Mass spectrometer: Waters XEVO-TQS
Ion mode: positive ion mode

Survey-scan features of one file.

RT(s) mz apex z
64 712.486 3.1e7 -
64 833.074 2.8e7 -
65 832.626 2.8e7 -
67 760.235 3.0e7 -
67 832.882 3.0e7 -
69 612.313 3.2e7 -
70 327.330 3.3e7 -
70 535.821 3.0e7 -
72 716.326 3.4e7 -
72 738.089 3.1e7 -
72 738.025 2.9e7 -
73 737.961 3.4e7 -
74 734.248 3.5e7 -
74 737.449 3.0e7 -
74 409.397 3.0e7 -
78 362.666 2.7e7 -
81 759.339 3.1e7 -
82 612.249 3.5e7 -
82 612.313 3.1e7 -
82 832.946 3.0e7 -
82 831.666 3.0e7 -
83 759.467 3.5e7 -
83 831.858 3.4e7 -
83 833.010 3.4e7 -
83 760.171 3.2e7 -
83 686.371 3.0e7 -
83 832.882 3.0e7 -
85 760.107 3.3e7 -
85 734.248 3.1e7 -
85 832.178 3.1e7 -
85 536.141 2.9e7 -
85 536.013 2.8e7 -
86 832.690 2.9e7 -
86 536.077 2.9e7 -
93 457.727 5.8e7 -
93 487.621 5.4e7 -
93 515.786 4.9e7 -
93 459.775 4.5e7 -
93 487.685 4.3e7 -
93 485.764 4.0e7 -
93 487.749 3.9e7 -
93 515.850 3.8e7 -
95 388.272 4.0e7 -
95 388.400 3.8e7 -
95 388.208 3.7e7 -
95 388.336 3.5e7 -
95 388.144 3.5e7 -
95 388.464 3.3e7 -
95 326.433 3.2e7 -
95 388.080 3.2e7 -
95 388.016 3.1e7 -
96 334.692 5.4e7 -
96 240.202 5.0e7 -
96 240.266 5.0e7 -
96 240.138 4.9e7 -
96 240.330 4.8e7 -
96 240.074 4.7e7 -
96 240.010 4.6e7 -
96 240.458 4.4e7 -
96 240.394 4.3e7 -
96 362.666 4.3e7 -
96 239.818 3.6e7 -
96 359.594 3.4e7 -
97 239.946 4.4e7 -
97 239.882 3.9e7 -
97 305.692 2.9e7 -
103 833.714 2.8e7 -
104 694.948 2.6e7 -
105 737.769 5.7e7 -
105 738.153 5.0e7 -
105 738.281 4.4e7 -
105 750.890 3.9e7 -
105 750.762 3.9e7 -
105 750.954 3.8e7 -
105 750.698 3.8e7 -
105 759.339 3.7e7 -
105 832.754 3.4e7 -
105 757.419 3.0e7 -
105 751.274 3.0e7 -
105 760.363 2.6e7 -
105 686.883 2.4e7 -
106 750.826 4.0e7 -
106 751.018 3.6e7 -
106 751.082 3.6e7 -
106 750.634 3.2e7 -
106 694.756 2.9e7 -
106 833.778 2.8e7 -
107 712.486 3.7e7 -
107 831.602 3.4e7 -
107 760.235 3.2e7 -
107 760.299 2.7e7 -
109 737.449 4.9e7 -
109 736.488 4.4e7 -
109 832.882 3.5e7 -
109 832.242 3.3e7 -
109 833.010 3.2e7 -
109 833.842 3.2e7 -
109 535.885 3.1e7 -
109 833.586 3.0e7 -
109 408.693 2.6e7 -
110 737.897 5.8e7 -
110 737.641 5.4e7 -
110 737.833 5.4e7 -
110 737.961 5.3e7 -
110 738.025 5.3e7 -
110 738.089 5.2e7 -
110 737.705 5.1e7 -
110 738.217 4.8e7 -
110 738.409 3.4e7 -
110 832.370 3.3e7 -
110 686.435 3.3e7 -
110 736.425 3.2e7 -
110 712.550 3.2e7 -
110 612.313 3.1e7 -
110 834.034 2.8e7 -
111 737.577 5.4e7 -
111 737.513 5.1e7 -
111 831.666 3.4e7 -
111 738.345 3.4e7 -
111 832.946 3.2e7 -
111 535.821 3.2e7 -
111 536.077 2.8e7 -
112 408.821 4.0e7 -
112 832.818 3.7e7 -
112 694.564 3.3e7 -
112 694.628 3.3e7 -
112 409.461 3.0e7 -
113 409.141 4.5e7 -
113 409.333 3.9e7 -
113 408.757 3.5e7 -
113 832.498 3.3e7 -
114 715.558 5.7e7 -
114 716.006 5.2e7 -
114 716.134 4.9e7 -
114 716.198 4.3e7 -
114 716.262 3.6e7 -
114 760.171 3.5e7 -
114 832.626 3.4e7 -
114 832.434 3.2e7 -
114 536.013 3.1e7 -
114 832.306 3.1e7 -
115 487.621 3.7e7 -
115 409.397 3.5e7 -
117 487.685 3.1e7 -
117 833.074 3.1e7 -
118 459.711 4.1e7 -
119 751.210 3.4e7 -
119 751.146 3.3e7 -
119 536.077 3.0e7 -
120 686.371 3.4e7 -
120 833.778 3.2e7 -
121 457.727 3.7e7 -
121 612.313 2.9e7 -
122 832.178 3.7e7 -
122 832.562 3.1e7 -
123 714.342 4.1e7 -
125 536.141 3.0e7 -
125 832.690 3.0e7 -
125 831.538 3.0e7 -
126 535.885 2.9e7 -
131 832.498 2.9e7 -
137 305.628 3.2e7 -
144 832.818 3.1e7 -
144 832.306 3.0e7 -
144 536.077 2.9e7 -
144 832.242 2.9e7 -
146 738.089 3.2e7 -
146 535.821 3.1e7 -
146 686.435 3.1e7 -
146 737.961 3.0e7 -
147 832.690 3.0e7 -
150 734.248 3.5e7 -
155 535.949 3.0e7 -
155 832.946 2.9e7 -
158 832.818 2.8e7 -
159 409.397 3.3e7 -
160 832.754 3.2e7 -
160 833.010 3.0e7 -
165 737.833 3.0e7 -
168 832.946 3.0e7 -
169 737.641 3.1e7 -
169 408.757 3.0e7 -
169 686.435 2.8e7 -
171 737.897 2.9e7 -
174 535.821 2.9e7 -
175 832.498 3.0e7 -
175 737.577 2.6e7 -
178 612.313 3.0e7 -
178 536.013 3.0e7 -
179 536.077 3.1e7 -
179 832.562 3.0e7 -
181 686.435 2.8e7 -
181 833.010 2.7e7 -
184 694.564 2.9e7 -
185 737.641 2.8e7 -
186 457.727 3.2e7 -
190 832.690 2.8e7 -
191 832.754 3.1e7 -
192 737.385 3.4e7 -
192 737.449 2.9e7 -
